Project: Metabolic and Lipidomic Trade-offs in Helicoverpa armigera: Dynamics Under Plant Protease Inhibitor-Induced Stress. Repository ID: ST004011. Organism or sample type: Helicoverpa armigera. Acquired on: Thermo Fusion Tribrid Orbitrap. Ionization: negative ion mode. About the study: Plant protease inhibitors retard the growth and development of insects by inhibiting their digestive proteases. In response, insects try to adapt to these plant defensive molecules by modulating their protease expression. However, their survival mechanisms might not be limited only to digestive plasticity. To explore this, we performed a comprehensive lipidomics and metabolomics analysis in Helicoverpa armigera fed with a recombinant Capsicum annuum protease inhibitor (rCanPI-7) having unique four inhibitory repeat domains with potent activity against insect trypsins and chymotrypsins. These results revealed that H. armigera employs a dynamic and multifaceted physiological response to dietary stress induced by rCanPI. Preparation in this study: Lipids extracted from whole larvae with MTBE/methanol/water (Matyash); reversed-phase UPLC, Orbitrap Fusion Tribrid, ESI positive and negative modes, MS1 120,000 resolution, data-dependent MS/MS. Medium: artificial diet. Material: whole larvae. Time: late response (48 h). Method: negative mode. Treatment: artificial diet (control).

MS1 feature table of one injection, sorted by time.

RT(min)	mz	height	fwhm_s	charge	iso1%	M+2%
1.70	451.3069	1.2e4	42	-	-	-
1.70	566.2496	1.2e4	16	-	-	-
1.70	854.4273	1.1e4	14	-	-	-
1.70	703.3351	1.1e4	21	-	-	-
1.70	1127.5554	1.0e4	12	-	-	-
1.70	688.1818	9.9e3	18	-	-	-
1.70	656.2309	9.6e3	16	-	-	-
1.73	995.5393	8.9e4	12	1	55	18
1.73	588.2565	6.6e4	21	1	34	-
1.73	949.5337	4.9e4	11	1	52	-
1.73	1041.5446	4.5e4	14	1	45	-
1.73	1070.5601	4.5e4	11	1	57	-
1.73	991.5805	4.3e4	9	1	57	-
1.73	1017.5216	4.3e4	14	1	48	-
1.73	698.2908	3.6e4	19	1	34	-
1.73	786.4400	2.6e4	12	-	-	-
1.73	1038.5892	2.5e4	9	-	-	-
1.73	832.4455	2.5e4	14	1	45	-
1.73	552.2868	2.5e4	14	-	-	-
1.73	1112.6067	2.3e4	11	-	-	-
1.73	1063.5272	2.3e4	14	-	-	-
1.73	502.2941	2.2e4	12	-	-	-
1.73	1059.5683	2.1e4	14	1	60	-
1.73	295.2361	2.0e4	25	-	-	-
1.73	532.2221	1.7e4	19	-	-	-
1.73	766.2787	1.6e4	18	-	-	-
1.73	306.2079	1.6e4	11	-	-	-
1.73	762.1875	1.5e4	27	-	-	-
1.73	1085.5087	1.5e4	16	-	-	-
1.73	629.3336	1.4e4	12	-	-	-
1.73	619.1855	1.2e4	19	-	-	-
1.73	605.2245	1.2e4	19	-	-	-
1.73	692.2738	1.1e4	16	-	-	-
1.73	657.3299	1.1e4	21	-	-	-
1.73	574.1883	9.6e3	14	-	-	-
1.73	640.2287	9.4e3	28	-	-	-
1.76	353.2006	7.6e4	12	1	16	-
1.76	558.2247	6.8e4	21	1	23	-
1.76	627.4309	6.5e4	9	1	38	-
1.76	379.1563	6.2e4	19	1	17	-
1.76	520.2464	6.0e4	18	-	-	-
1.76	629.5007	4.8e4	16	-	-	-
1.76	645.3053	4.7e4	16	1	33	-
1.76	331.2047	4.6e4	12	-	-	-
1.76	378.1506	3.4e4	27	-	-	-
1.76	1039.5029	2.3e4	16	1	56	-
1.76	339.2541	2.1e4	39	-	-	-
1.76	880.4945	2.0e4	11	-	-	-
1.76	427.3070	1.9e4	46	-	-	-
1.76	832.5721	1.9e4	11	-	-	-
1.76	397.2962	1.7e4	25	-	-	-
1.76	635.4173	1.6e4	53	1	40	-
1.76	459.2393	1.5e4	18	-	-	-
1.76	333.2018	1.4e4	16	-	-	-
1.76	413.2911	1.4e4	23	-	-	-
1.76	971.5163	1.3e4	14	1	56	-
1.76	607.2824	1.3e4	14	-	-	-
1.76	1175.4776	1.3e4	14	-	-	-
1.76	627.2150	1.3e4	21	-	-	-
1.76	559.2407	1.2e4	16	-	-	-
1.76	350.1556	1.1e4	21	-	-	-
1.79	611.4901	5.2e4	9	1	38	-
1.79	378.2500	4.9e4	11	-	-	-
1.79	315.2650	4.3e4	11	-	-	-
1.79	400.2707	2.9e4	12	-	-	-
1.79	858.5129	2.5e4	14	-	-	-
1.79	315.2681	1.9e4	12	-	-	-
1.79	812.5076	1.8e4	11	-	-	-
1.79	609.4383	1.8e4	14	-	-	-
1.79	439.2835	1.7e4	11	-	-	-
1.79	433.2365	1.7e4	14	-	-	-
1.79	277.2174	1.6e4	32	-	-	-
1.79	475.2386	1.5e4	14	-	-	-
1.79	295.2178	1.5e4	27	-	-	-
1.79	398.1767	1.3e4	12	-	-	-
1.79	860.4685	1.0e4	23	-	-	-
1.79	411.3121	1.0e4	28	-	-	-
1.79	445.2127	9.0e3	19	-	-	-
1.82	424.2469	4.7e4	19	1	19	-
1.82	415.1799	2.6e4	16	-	-	-
1.82	417.2861	2.3e4	28	-	-	-
1.82	653.4986	2.2e4	7	-	-	-
1.82	519.2184	1.7e4	14	-	-	-
1.82	400.2317	1.5e4	11	-	-	-
1.82	268.7791	1.4e4	74	-	-	-
1.82	312.9712	1.3e4	7	-	-	-
1.82	444.1827	1.3e4	7	-	-	-
1.82	497.3493	1.1e4	25	-	-	-
1.82	341.1089	1.1e4	46	-	-	-
1.85	534.2844	7.9e4	18	1	29	-
1.85	524.2991	7.7e4	16	1	21	-
1.85	451.2294	5.9e4	14	1	21	-
1.85	297.1495	5.3e4	11	1	22	-
1.85	397.2268	4.6e4	11	1	15	-
1.85	626.2122	4.0e4	23	-	-	-
1.85	637.4819	3.1e4	9	-	-	-
1.85	315.2631	2.3e4	19	-	-	-
1.85	618.3035	2.0e4	14	-	-	-
1.85	1107.4900	1.7e4	16	1	58	-
1.85	399.2156	1.6e4	12	-	-	-
1.85	327.1999	1.5e4	21	-	-	-
1.85	436.2469	1.4e4	14	-	-	-
1.85	373.2130	1.3e4	12	-	-	-
1.85	460.1769	1.2e4	23	-	-	-
1.85	467.2031	9.6e3	9	-	-	-
1.88	678.2257	7.8e4	25	1	28	-
1.88	611.2415	5.2e4	23	-	-	-
1.88	604.2208	4.4e4	23	-	-	-
1.88	421.2270	4.2e4	12	1	26	-
1.88	575.2608	4.1e4	16	1	33	-
1.88	746.2134	3.8e4	27	1	29	-
1.88	323.1864	3.1e4	25	-	-	-
1.88	637.4334	3.0e4	111	-	-	-
1.88	313.1814	2.6e4	12	-	-	-
1.88	583.2895	2.3e4	18	-	-	-
1.88	600.2089	2.1e4	23	-	-	-
1.88	544.2564	2.0e4	21	-	-	-
1.88	578.2271	2.0e4	23	-	-	-
1.88	441.2530	1.7e4	12	-	-	-
1.88	414.1719	1.5e4	30	-	-	-
1.88	668.1968	1.4e4	23	-	-	-
1.88	643.2484	1.4e4	16	-	-	-
1.88	395.2805	1.2e4	42	-	-	-
1.88	587.2047	9.2e3	11	-	-	-
1.88	318.2624	9.1e3	9	-	-	-
1.91	423.2479	5.0e4	11	-	-	-
1.91	387.1147	2.0e4	66	-	-	-
1.91	740.1968	1.9e4	23	-	-	-
1.91	270.2077	1.8e4	14	-	-	-
1.91	814.2009	1.6e4	28	-	-	-
1.91	283.2280	1.5e4	18	-	-	-
1.91	491.2350	1.4e4	11	-	-	-
1.91	808.1840	1.2e4	28	-	-	-
1.91	686.2904	1.1e4	11	-	-	-
1.91	407.2571	1.1e4	23	-	-	-
1.91	493.2575	9.1e3	21	-	-	-
1.91	830.1752	9.1e3	28	-	-	-
1.94	504.2737	7.9e4	14	1	27	-
1.94	431.2443	2.0e4	21	1	32	32
1.94	580.2876	1.2e4	18	-	-	-
1.94	463.3070	1.0e4	27	-	-	-
1.97	666.0603	7.4e4	18	1	42	10
1.97	393.2761	4.7e4	14	1	25	-
1.97	519.3185	3.2e4	20	1	25	-
1.97	402.2416	2.6e4	12	1	23	-
1.97	548.2997	2.4e4	16	-	-	-
1.97	1013.5859	2.0e4	11	1	44	-
1.97	437.2911	1.5e4	14	-	-	-
1.97	421.2359	1.5e4	11	-	-	-
1.97	282.2075	1.2e4	12	-	-	-
1.97	435.2477	1.1e4	12	-	-	-
1.97	325.2385	9.5e3	58	-	-	-
1.97	562.2806	9.3e3	16	-	-	-
1.97	439.2704	9.2e3	19	-	-	-
2.00	341.2698	5.6e4	14	1	22	-
2.00	528.2865	3.5e4	14	1	21	27
2.00	415.2703	2.5e4	18	1	21	-
2.00	264.8369	2.2e4	11	-	-	-
2.00	405.2414	2.2e4	20	-	-	-
2.00	668.2736	1.6e4	14	-	-	-
2.00	736.2614	1.5e4	12	-	-	-
2.00	690.2644	1.5e4	14	-	-	-
2.00	758.2519	1.3e4	12	-	-	-
2.00	1035.5681	1.2e4	9	-	-	-
2.00	804.2486	1.2e4	11	-	-	-
2.00	266.8340	1.2e4	12	-	-	-
2.00	967.5803	1.2e4	11	-	-	-
2.00	664.2622	1.1e4	14	-	-	-
2.00	509.3485	1.1e4	25	-	-	-
2.00	391.2856	9.3e3	11	-	-	-
2.03	518.2508	8.9e4	16	1	24	-
2.03	742.2782	4.2e4	16	1	36	-
2.03	586.2378	3.8e4	16	-	-	-
2.03	538.2913	2.3e4	14	-	-	-
2.03	621.3051	2.2e4	18	1	28	-
2.03	788.5454	1.9e4	9	1	54	-
2.03	622.2771	1.8e4	12	-	-	-
2.03	591.4637	1.6e4	9	-	-	-
2.03	943.5801	1.4e4	9	1	35	-
2.03	508.2680	1.4e4	12	-	-	-
2.03	262.8399	1.3e4	11	-	-	-
2.03	1031.6332	1.2e4	7	-	-	-
2.03	549.2839	1.2e4	9	-	-	-
2.03	260.8738	1.2e4	25	-	-	-
2.03	596.2755	1.2e4	14	-	-	-
2.05	559.3128	6.1e4	14	1	38	-
2.05	431.2028	4.8e4	14	1	21	-
2.05	394.1455	2.8e4	30	-	-	-
2.05	515.2894	2.7e4	14	-	-	-
2.05	395.1536	2.4e4	12	1	21	-
2.05	638.3318	2.1e4	18	1	31	-
2.05	810.2656	1.9e4	14	1	38	-
2.05	707.2647	1.5e4	12	1	31	-
2.05	499.1905	1.4e4	12	-	-	-
2.05	435.3343	1.4e4	11	-	-	-
2.05	546.2838	1.4e4	18	-	-	-
2.05	388.3070	1.2e4	20	-	-	-
2.05	381.2651	1.2e4	16	-	-	-
2.05	379.1894	1.1e4	27	-	-	-
2.05	582.8811	9.7e3	16	-	-	-
